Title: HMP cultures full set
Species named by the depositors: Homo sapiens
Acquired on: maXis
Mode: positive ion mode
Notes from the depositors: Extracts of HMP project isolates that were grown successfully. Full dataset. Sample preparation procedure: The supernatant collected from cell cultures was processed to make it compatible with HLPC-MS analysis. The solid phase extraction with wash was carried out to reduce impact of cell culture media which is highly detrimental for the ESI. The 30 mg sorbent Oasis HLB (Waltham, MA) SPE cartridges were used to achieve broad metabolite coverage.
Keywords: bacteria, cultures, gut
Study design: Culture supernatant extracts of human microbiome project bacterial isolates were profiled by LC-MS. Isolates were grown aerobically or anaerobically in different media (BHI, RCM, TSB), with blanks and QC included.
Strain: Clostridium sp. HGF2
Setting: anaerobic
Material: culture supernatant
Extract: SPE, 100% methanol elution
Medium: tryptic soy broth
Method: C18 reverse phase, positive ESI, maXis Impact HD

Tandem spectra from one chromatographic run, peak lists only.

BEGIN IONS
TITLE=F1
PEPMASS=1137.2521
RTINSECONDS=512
1135.2478 999
1137.2511 722
373.0978 177
371.1014 175
356.0698 130
372.1042 102
225.0491 100
300.0594 97
445.1165 97
446.1220 95
374.0909 78
239.0976 75
285.0125 75
361.0261 71
359.0309 68
301.0529 56
447.1291 54
355.0681 53
357.0687 48
1134.3005 47
360.0323 45
449.1159 45
END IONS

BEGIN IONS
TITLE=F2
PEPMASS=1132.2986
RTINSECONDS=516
355.0693 999
371.1010 908
299.0624 760
445.1185 621
285.0102 509
359.0307 429
356.0713 423
225.0407 368
223.0636 336
281.0499 327
429.0896 285
373.0859 224
446.1206 199
301.0565 190
297.0845 187
283.0332 186
207.0312 175
374.1022 173
286.0087 168
167.0561 166
372.1041 162
1130.2919 162
END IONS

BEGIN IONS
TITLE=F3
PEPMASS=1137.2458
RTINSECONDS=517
1135.2472 999
1137.2452 987
371.0999 279
355.0681 211
373.0930 174
372.1075 172
285.0083 170
359.0301 143
299.0622 128
225.0460 122
446.1173 110
447.1161 108
301.0555 107
356.0762 103
149.0456 87
445.1176 77
430.0901 75
343.0212 73
429.0863 65
281.0505 64
357.0691 64
432.1047 63
END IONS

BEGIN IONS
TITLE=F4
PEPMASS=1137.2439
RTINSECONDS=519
1137.2542 999
1135.2473 800
372.0996 194
299.0628 173
355.0750 158
373.0960 149
357.0685 138
371.1004 135
447.1218 121
445.1190 117
446.1214 104
356.0709 100
358.0768 96
430.0859 93
267.0038 90
359.0321 83
361.0260 82
374.1003 72
285.0059 69
448.1203 65
225.0460 61
295.8972 57
END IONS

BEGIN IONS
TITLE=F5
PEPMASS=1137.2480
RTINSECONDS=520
1135.2500 999
1137.2554 729
356.0734 171
355.0679 148
373.1008 133
299.0622 130
225.0451 122
357.0745 118
300.0646 110
372.0968 110
285.0075 105
371.0998 94
446.1273 94
226.0561 88
361.0367 87
223.0643 73
362.0323 70
447.1213 70
302.0625 67
283.0310 64
287.0079 62
430.0928 59
END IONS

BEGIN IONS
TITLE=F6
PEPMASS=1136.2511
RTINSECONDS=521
1136.2521 999
371.1010 685
373.0980 367
355.0704 351
372.1013 295
445.1180 248
446.1206 236
299.0598 222
447.1187 218
356.0737 199
300.0613 196
223.0630 186
360.0300 149
285.0063 146
357.0683 141
359.0291 139
429.0866 136
227.0393 132
207.0340 128
448.1161 120
505.0980 118
374.0957 109
END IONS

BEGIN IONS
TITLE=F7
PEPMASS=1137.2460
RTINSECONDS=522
1137.2474 999
1135.2506 954
373.1002 253
372.1007 231
371.1005 181
355.0720 177
357.0690 161
356.0722 148
445.1177 143
299.0623 132
225.0453 131
285.0091 126
358.0675 126
226.0482 117
359.0278 116
286.0112 115
223.0647 105
301.0602 101
341.0244 99
447.1176 82
300.0681 77
281.0526 70
END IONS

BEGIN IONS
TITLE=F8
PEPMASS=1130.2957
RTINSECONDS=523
371.1024 999
355.0692 979
299.0629 700
359.0283 637
281.0504 461
445.1190 408
372.1050 389
225.0407 379
285.0089 376
356.0689 334
223.0624 319
429.0915 279
267.0000 263
286.0101 249
360.0276 247
446.1194 235
297.0816 227
357.0674 214
341.0184 204
373.0887 183
149.0448 166
301.0588 154
END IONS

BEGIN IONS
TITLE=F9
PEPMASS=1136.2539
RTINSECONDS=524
1136.2535 999
355.0709 609
371.1018 580
299.0630 410
372.1066 342
373.0985 340
447.1229 288
357.0681 283
285.0105 277
359.0303 265
445.1181 265
446.1227 262
356.0724 252
227.0435 199
223.0661 176
361.0223 174
282.0508 157
286.0081 149
225.0429 139
300.0631 127
1133.2935 125
301.0575 123
END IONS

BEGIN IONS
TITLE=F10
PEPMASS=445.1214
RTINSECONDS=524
359.0274 999
324.9905 413
225.0419 373
429.0973 282
360.0245 263
167.0537 238
361.0187 201
207.0370 168
430.0901 165
341.0182 161
342.0160 161
299.0536 146
82.9444 132
95.0912 128
397.9809 121
185.9223 117
226.0457 113
169.0590 110
285.0087 110
216.9660 106
383.0119 106
92.0591 99
END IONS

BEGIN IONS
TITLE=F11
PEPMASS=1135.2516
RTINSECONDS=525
371.1021 999
1135.2522 801
355.0704 735
299.0613 628
285.0112 582
356.0741 532
372.1022 529
359.0289 491
445.1182 465
373.0971 429
225.0443 398
281.0520 377
300.0652 361
447.1133 355
266.9974 332
149.0466 291
357.0673 287
429.0866 269
341.0186 236
223.0608 223
286.0065 223
360.0330 220
END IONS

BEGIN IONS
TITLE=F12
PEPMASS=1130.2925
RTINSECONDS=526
371.1014 999
355.0681 789
445.1201 653
299.0625 619
285.0100 378
359.0305 289
360.0293 282
225.0439 269
429.0877 259
372.1008 249
223.0651 240
281.0536 214
357.0704 211
446.1241 201
373.0931 189
297.0868 170
300.0621 169
356.0749 165
447.1132 135
283.0293 118
341.0190 118
503.1167 114
END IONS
